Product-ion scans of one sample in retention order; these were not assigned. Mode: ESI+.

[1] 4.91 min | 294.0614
122.999 115
124.008 37
124.994 32
125.012 25
126.002 21
128.060 114
129.069 215
158.975 994
159.978 126
160.972 999
161.975 88
162.021 33
162.970 89
205.096 40
225.044 40
235.226 29
240.069 21
248.005 24

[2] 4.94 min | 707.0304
120.082 55
183.148 55
218.090 54
218.234 43
229.073 39
229.152 999
230.158 101
230.197 35
246.085 136
345.156 116
373.186 104
374.186 51
452.195 35
558.287 44
586.657 35
607.304 36
621.979 36
636.840 47

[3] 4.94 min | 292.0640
123.001 92
124.009 32
125.010 21
128.058 67
129.069 195
158.975 999
159.979 137
160.972 623
205.100 40

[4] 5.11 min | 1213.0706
158.981 62
225.103 59
275.039 999
276.037 140
277.036 438
278.039 103
280.037 55
292.063 74
293.062 79
294.063 123
331.202 64
479.919 63
736.338 63
828.830 61
841.547 59
922.020 179
922.119 59
977.495 82

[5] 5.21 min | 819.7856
300.115 180
379.202 162
399.190 162
557.321 999
558.311 218
628.355 687
629.358 182
640.330 176
681.845 256
738.404 281
752.090 503
752.427 212
752.763 398
756.412 265
757.414 221
794.931 227
795.447 170
819.788 384

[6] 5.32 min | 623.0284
207.081 229
216.095 358
337.112 204
365.141 159
435.262 174
499.921 194
514.251 165
524.059 168
550.266 231
579.274 174
580.317 202
580.889 165
598.810 161
608.350 163
617.007 184
617.978 174
621.395 170
623.027 999

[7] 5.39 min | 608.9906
126.052 137
131.113 131
136.074 999
188.101 173
200.099 184
201.128 169
216.101 146
253.114 466
282.189 133
473.242 258
481.271 223
484.304 164
522.780 220
537.257 137
545.280 189
572.268 135
579.333 130
580.790 180

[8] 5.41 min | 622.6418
143.077 382
171.073 556
181.092 262
188.103 578
207.087 223
216.102 999
235.069 337
463.366 255
477.150 249
549.935 718
550.265 554
550.604 262
566.307 265
571.454 387
600.624 352
611.771 276
615.980 361
616.628 392

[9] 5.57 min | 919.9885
136.078 353
208.116 232
267.131 722
299.174 244
467.242 443
516.277 296
777.354 284
777.918 601
778.438 320
778.915 249
787.433 310
788.417 421
832.162 237
868.448 999
868.962 594
869.958 388
878.523 329
886.348 339

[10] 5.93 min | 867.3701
91.053 118
250.154 70
437.194 107
453.169 999
454.176 316
455.163 146
455.226 84
456.184 103
578.671 107
589.986 71
604.529 98
606.552 184
631.219 83
664.372 84
676.071 84
681.637 86
769.417 76
822.509 71

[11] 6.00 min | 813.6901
125.000 52
184.071 999
185.070 82
185.089 75
193.084 42
207.999 160
284.919 43
341.217 46
400.205 41
419.257 43
437.190 203
438.188 64
453.173 49
605.554 134
627.539 91
628.534 65
629.562 54
811.613 43

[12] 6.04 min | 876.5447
184.069 138
187.142 85
242.145 115
264.271 435
265.275 302
282.277 507
337.261 83
400.210 80
413.140 71
437.192 110
438.207 129
444.326 117
445.339 165
455.162 75
462.341 999
463.342 96
746.845 110
831.362 72

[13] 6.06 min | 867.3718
437.198 48
453.166 999
454.171 256
455.166 149
456.173 22
605.545 37

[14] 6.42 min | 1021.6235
95.084 94
184.070 584
184.220 106
185.074 89
361.271 168
362.274 95
481.230 101
502.302 157
520.340 999
521.342 703
524.273 662
524.329 122
525.272 124
542.319 118
547.260 138
549.280 95
667.215 106
679.427 100

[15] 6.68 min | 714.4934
125.133 96
156.105 76
172.114 84
175.071 75
184.072 441
189.068 86
233.191 70
282.277 999
284.299 210
300.287 79
311.076 109
339.282 102
355.271 71
575.502 160
576.162 94
576.508 96
577.507 460
648.023 72

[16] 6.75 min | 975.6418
104.106 47
184.070 116
264.273 55
339.279 53
340.297 33
343.173 35
478.319 35
496.338 999
496.404 43
497.338 279
498.350 113
522.352 33
523.353 46
630.612 80
779.458 31
885.492 43
954.718 36
961.552 32

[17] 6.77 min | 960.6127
339.287 999
340.289 265
480.308 342
481.309 85
482.309 23
544.341 42

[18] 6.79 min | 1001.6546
104.104 71
138.061 41
184.071 693
185.072 108
242.149 45
339.286 47
395.201 41
476.217 41
487.752 38
522.353 999
523.354 242
524.271 51
524.360 98
541.837 42
544.333 205
545.345 57
627.527 38
722.456 36

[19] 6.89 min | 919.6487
104.106 78
339.289 275
339.330 38
419.245 33
420.280 39
438.293 248
462.294 50
480.308 259
480.343 319
481.310 80
482.254 136
482.359 999
483.359 242
484.365 70
488.267 38
502.320 32
522.352 38
544.331 55

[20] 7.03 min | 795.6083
96.088 31
104.107 53
124.996 31
145.995 29
184.072 999
185.076 92
186.075 41
265.254 45
338.306 29
342.303 30
352.290 32
422.277 29
605.547 41
606.554 352
607.557 354
608.563 53
654.548 39
656.569 42

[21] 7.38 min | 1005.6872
184.073 30
482.320 105
483.335 26
507.380 37
524.368 999
525.374 306
526.369 50
546.350 79

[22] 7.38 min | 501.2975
89.056 74
93.066 51
107.086 47
119.081 50
120.969 52
121.140 65
131.085 66
137.155 50
153.129 62
161.135 47
183.026 49
206.193 47
341.300 107
361.270 155
362.271 219
443.245 135
461.260 999
478.338 55

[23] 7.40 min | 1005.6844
184.082 66
188.116 51
213.170 51
367.140 53
464.318 52
482.331 104
487.289 74
506.359 136
524.365 999
525.368 301
526.371 134
546.354 151
547.349 96
608.284 60
615.362 82
762.976 56
945.513 50
1002.555 65

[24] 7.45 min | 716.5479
86.093 31
109.097 26
124.999 63
135.118 30
137.128 22
184.072 999
239.236 57
255.152 22
263.240 30
282.276 28
309.304 33
313.163 22
337.272 59
339.286 140
575.495 150
576.503 85
577.516 426
578.521 135

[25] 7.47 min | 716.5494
81.068 29
98.103 28
123.136 24
140.110 23
163.142 22
184.072 999
185.077 40
205.192 28
293.108 23
293.276 23
307.291 23
337.263 76
339.286 84
340.293 78
490.363 23
575.501 107
577.516 547
578.517 140

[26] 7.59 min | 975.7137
104.101 41
264.267 52
508.375 268
509.380 66
510.293 130
510.392 999
511.279 24
511.311 25
511.395 228
512.299 28
512.338 32
512.398 52
532.362 27
612.611 27
630.608 54
632.636 25
648.625 23
790.569 22

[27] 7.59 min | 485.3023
120.965 32
176.991 148
194.996 65
294.318 50
298.735 31
301.191 31
310.311 48
312.324 54
342.308 29
365.293 45
396.308 31
427.259 165
445.270 999
446.273 41
466.274 45
480.256 37
482.360 32
483.263 29

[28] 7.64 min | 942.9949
146.060 75
292.105 398
310.108 76
366.140 999
367.141 296
466.334 119
520.507 193
538.526 116
569.206 77
623.477 76
657.229 569
658.228 74
660.276 86
711.480 74
732.262 100
863.610 162
923.127 83
941.484 94

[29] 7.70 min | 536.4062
86.093 69
104.106 978
105.104 32
124.998 294
155.007 23
166.060 21
184.072 999
185.080 36
475.250 23
476.255 21
534.379 22
536.407 657

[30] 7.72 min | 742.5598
97.099 32
164.007 57
165.160 22
184.071 999
185.072 33
263.235 25
265.250 103
308.294 41
337.268 26
339.286 33
600.530 25
601.515 182
602.511 49
603.532 651
604.536 128
605.545 228
683.482 36
742.565 65

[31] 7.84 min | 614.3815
121.101 61
138.055 999
139.058 189
168.066 209
186.074 254
201.112 74
204.087 328
205.090 90
264.269 676
265.273 235
266.276 70
282.275 95
366.138 274
368.145 77
490.495 147
502.508 187
504.508 93
520.510 348

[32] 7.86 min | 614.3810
98.057 80
126.055 82
138.054 999
140.063 76
145.069 87
168.066 363
186.077 184
204.086 454
242.072 67
264.267 739
265.273 247
311.195 67
366.158 101
490.492 78
502.498 213
503.502 75
520.511 308
521.512 280

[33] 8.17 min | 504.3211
91.050 50
114.069 47
136.121 44
142.960 48
203.187 46
263.055 104
319.111 529
320.110 129
334.969 58
363.287 144
375.171 999
376.174 289
431.235 400
432.236 121
448.342 48
487.286 83
487.320 70
488.296 95

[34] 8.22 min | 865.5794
184.071 548
264.268 143
265.253 140
267.266 145
274.191 98
287.235 80
341.313 80
419.226 87
522.518 86
587.542 87
601.520 198
602.514 156
603.537 999
604.535 529
605.544 828
606.560 351
608.554 75
708.049 76

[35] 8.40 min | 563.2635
97.030 31
97.066 26
123.038 23
139.074 33
177.156 22
184.072 40
275.117 21
299.132 21
310.303 27
324.211 20
380.216 21
501.332 85
502.338 54
504.264 38
506.271 21
508.455 31
561.361 21
563.262 999

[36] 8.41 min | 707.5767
86.096 39
141.163 20
184.072 999
185.075 138
249.170 22
340.303 23
353.265 25
379.280 38
563.533 107
564.543 87
565.534 26

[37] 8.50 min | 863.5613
96.087 68
109.096 77
165.162 67
184.073 812
264.241 72
267.261 77
269.225 89
562.198 67
601.513 156
602.512 139
603.538 999
604.542 494
605.544 612
606.559 103
641.502 77
800.531 80
802.563 78
859.610 110

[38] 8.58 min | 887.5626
95.083 42
119.084 52
175.144 41
184.073 344
283.017 150
341.306 266
342.302 82
625.522 43
627.533 999
628.540 478
628.609 54
629.543 218
630.552 134
631.560 84
768.593 47
884.739 50
885.543 67
887.569 65

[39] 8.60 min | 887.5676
109.102 74
123.078 52
174.135 57
184.076 418
189.120 53
203.179 88
283.020 277
287.214 54
341.304 295
342.309 95
605.548 68
627.538 999
628.538 382
629.551 226
630.549 102
631.566 68
884.750 98
887.565 82

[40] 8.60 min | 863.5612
95.084 68
123.112 116
184.072 309
185.077 79
186.096 63
255.133 70
265.252 76
337.268 87
341.315 75
504.402 75
601.521 262
602.525 201
603.538 999
604.539 355
605.547 673
606.557 93
607.561 63
861.677 72

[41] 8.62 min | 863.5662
95.083 81
137.127 66
184.074 432
185.075 121
262.047 54
265.257 90
275.231 59
338.272 59
342.312 59
387.292 72
444.351 67
601.518 159
603.536 999
604.538 287
605.551 325
606.550 121
801.526 62
861.667 80

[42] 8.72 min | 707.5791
98.104 20
98.986 25
104.107 25
111.114 32
175.151 27
184.073 999
185.076 133
213.166 23
280.265 31
339.294 24
341.296 33
361.292 22
521.421 37
563.539 173
564.541 145
565.546 26
566.549 55
705.574 20

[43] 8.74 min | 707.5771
124.998 30
155.006 28
159.087 21
184.071 999
185.076 106
226.273 23
308.294 25
313.275 34
314.269 32
339.296 42
563.538 188
564.545 146
565.561 34

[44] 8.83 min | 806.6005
146.980 30
184.071 999
185.077 75
330.276 27
337.268 45
361.273 113
362.269 49
363.286 46
389.309 24
446.337 45
605.543 24
625.516 55
626.510 24
663.587 22
749.500 48
750.506 37
802.664 25
803.665 24

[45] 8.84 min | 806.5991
86.094 24
146.980 66
184.071 999
185.073 56
337.277 46
361.272 150
362.277 59
363.288 47
387.284 32
389.307 40
446.337 68
603.539 44
625.511 74
665.582 37
749.508 77
750.542 26
803.665 32
804.624 26

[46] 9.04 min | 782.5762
146.980 116
184.072 999
185.076 25
337.271 52
361.273 61
362.276 30
363.285 23
389.302 46
577.522 31
599.497 70
600.499 34
601.514 36
641.585 32
721.501 29
723.501 63
724.499 34
780.567 28
782.567 125

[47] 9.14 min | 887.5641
111.118 67
121.108 81
147.113 76
155.011 120
184.072 999
186.079 78
269.234 85
283.009 60
283.029 73
283.063 68
341.306 277
357.195 68
627.536 546
628.537 291
629.548 208
831.569 61
884.609 59
884.747 114

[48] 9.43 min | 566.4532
98.981 102
104.105 896
124.998 98
127.113 89
136.059 66
184.073 827
197.157 118
281.292 92
282.278 699
283.284 284
299.308 196
300.305 154
309.327 140
310.311 999
311.315 239
327.334 292
436.191 68
566.455 576

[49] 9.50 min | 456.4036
81.066 68
85.026 999
123.040 86
123.085 119
129.076 66
144.098 196
156.045 113
157.016 77
158.067 100
167.007 75
211.208 71
298.254 350
299.261 84
308.331 72
397.328 168
398.334 230
440.306 100
456.405 679

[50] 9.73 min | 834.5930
184.072 695
236.236 303
237.237 73
264.267 693
265.271 184
282.277 72
361.273 91
462.470 60
474.466 178
475.477 53
476.481 50
492.476 999
493.479 338
494.484 50
816.578 180
817.584 88
832.581 65
834.598 55

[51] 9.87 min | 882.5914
125.000 27
184.072 999
878.694 42
879.704 60
880.701 66
882.590 259

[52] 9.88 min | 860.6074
184.072 659
185.073 65
250.247 63
262.252 971
263.254 170
280.261 118
281.272 28
488.476 78
500.480 240
501.481 63
502.487 50
518.490 999
519.494 237
520.504 46
536.502 25
680.546 26
842.593 179
843.596 90

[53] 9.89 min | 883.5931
86.092 22
184.071 999
184.104 35
185.069 51
283.014 25
603.530 36
820.639 29
880.710 50
881.704 48
883.600 290

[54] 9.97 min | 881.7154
184.072 999
185.076 106
186.077 25
603.532 33
877.710 31
878.689 57
879.705 63
881.712 41

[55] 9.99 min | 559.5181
97.097 91
151.076 67
161.136 93
185.126 79
271.151 48
429.324 47
501.412 66
557.434 109
559.518 999

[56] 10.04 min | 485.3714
132.105 63
172.077 164
181.083 66
266.281 123
268.296 215
308.289 68
309.259 110
326.286 999
327.288 290
328.297 62
375.213 74
380.339 107
382.375 90
383.371 130
394.348 71
426.335 70
468.354 69
485.372 164

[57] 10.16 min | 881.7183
184.072 999
185.073 104
186.075 25
339.297 23
387.293 43
590.441 26
594.809 24
759.564 22
819.619 27
823.630 23
856.441 25
878.703 148
879.697 106

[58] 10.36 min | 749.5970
184.073 999
185.076 78
361.273 105
362.276 22
605.549 109
606.556 54
611.538 32
746.604 37
747.604 41

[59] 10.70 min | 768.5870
146.980 52
184.072 999
185.075 30
563.541 60
564.543 21
627.531 25
629.548 23
709.518 132
710.517 67
766.568 23
768.590 125

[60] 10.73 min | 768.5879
146.982 66
164.010 21
184.073 999
185.076 37
563.540 42
585.526 27
627.534 20
707.495 21
709.515 156
710.520 59
768.588 126

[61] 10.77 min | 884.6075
86.096 95
146.976 76
184.072 460
185.075 317
305.978 65
556.534 72
702.560 68
741.574 58
866.580 74
882.568 73
884.606 999

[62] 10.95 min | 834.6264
121.105 49
123.120 64
184.072 999
185.077 158
261.169 51
269.222 72
353.342 50
361.277 94
362.275 77
548.289 49
652.598 97
692.600 51
693.614 49
697.638 47
776.611 51
777.576 58
831.699 58
834.638 84

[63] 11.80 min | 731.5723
98.983 36
166.170 50
169.189 34
184.071 999
185.078 37
265.251 42
306.277 37
307.288 41
337.273 35
339.288 408
340.292 128
341.317 34
390.271 90
392.280 85
393.288 38
586.527 51
587.536 55
589.567 38

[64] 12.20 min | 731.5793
125.004 20
184.073 999
185.077 75
265.254 25
312.334 21
337.272 40
339.294 247
340.297 55
392.296 32
587.542 26
591.576 21

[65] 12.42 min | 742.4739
184.048 999
537.454 50
601.444 64
603.453 104
604.456 31
605.469 22
683.407 170
684.414 102
742.471 116

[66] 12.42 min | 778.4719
146.962 67
163.984 45
184.049 999
185.052 223
185.108 31
307.256 54
361.226 50
387.236 75
392.229 38
418.249 36
599.421 47
639.481 44
721.382 103
723.404 37
731.413 41
733.420 42
735.437 31
774.531 71

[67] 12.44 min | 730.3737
109.073 39
135.079 35
184.024 999
264.199 117
265.198 39
282.203 43
307.213 57
313.197 40
337.186 61
338.188 40
339.200 576
340.200 101
390.171 50
548.398 79
586.375 45
587.380 39
589.409 31
663.326 33

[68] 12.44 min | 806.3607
86.071 30
146.943 145
164.949 43
184.023 999
185.028 63
337.192 24
544.189 24
601.356 26
603.383 42
625.351 101
626.343 24
627.373 41
747.297 28
748.304 27
749.311 106
750.304 26
751.322 54
806.361 116

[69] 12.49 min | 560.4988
141.087 25
179.107 34
191.111 37
233.111 36
238.100 29
265.148 44
385.329 43
402.298 23
403.187 27
459.334 29
543.492 25
557.392 37
558.459 26
558.502 31
560.503 999

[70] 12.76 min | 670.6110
139.111 39
154.054 30
181.082 42
182.049 44
218.128 46
233.159 41
255.119 36
301.061 50
307.187 51
309.130 50
311.291 38
351.220 35
362.272 31
364.263 42
368.379 37
435.304 31
477.357 40
670.611 999

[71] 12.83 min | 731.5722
79.061 27
109.096 38
184.073 999
185.078 45
265.253 72
292.303 31
294.318 33
307.295 47
309.296 38
311.260 29
337.273 62
339.289 406
340.289 139
390.271 36
392.290 39
464.300 37
589.547 41
591.560 58

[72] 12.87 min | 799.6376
98.980 22
146.982 42
164.997 26
184.073 999
185.079 54
186.075 23
195.002 23
591.577 29
736.537 37
737.552 99
738.551 96
739.559 23
756.504 25
757.509 44
796.534 62
796.626 127
797.531 51
797.622 126

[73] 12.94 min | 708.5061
164.077 74
184.075 530
367.151 67
404.303 67
474.665 81
495.258 536
496.258 130
497.269 114
551.324 999
552.327 532
553.371 74
607.390 885
608.399 347
609.394 87
663.446 568
664.461 313
665.458 185
669.507 66

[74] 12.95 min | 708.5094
184.073 369
185.079 53
439.206 48
495.263 448
496.266 141
497.279 29
551.327 810
552.327 215
553.331 69
607.388 999
607.460 63
608.392 417
609.399 52
610.397 50
663.448 614
664.454 300
665.456 85
687.438 31

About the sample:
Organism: Homo sapiens
Instrument: maXis
Study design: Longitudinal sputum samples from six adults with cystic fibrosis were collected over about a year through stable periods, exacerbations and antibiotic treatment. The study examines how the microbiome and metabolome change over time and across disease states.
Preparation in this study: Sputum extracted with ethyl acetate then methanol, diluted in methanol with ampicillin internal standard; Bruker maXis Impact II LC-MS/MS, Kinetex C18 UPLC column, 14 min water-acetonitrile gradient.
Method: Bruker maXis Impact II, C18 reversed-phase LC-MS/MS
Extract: ethyl acetate and methanol
Material: sputum
Clinical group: cystic fibrosis
Dataset: Longitudinal CF Sputum Samples
Tags: Cystic Fibrosis
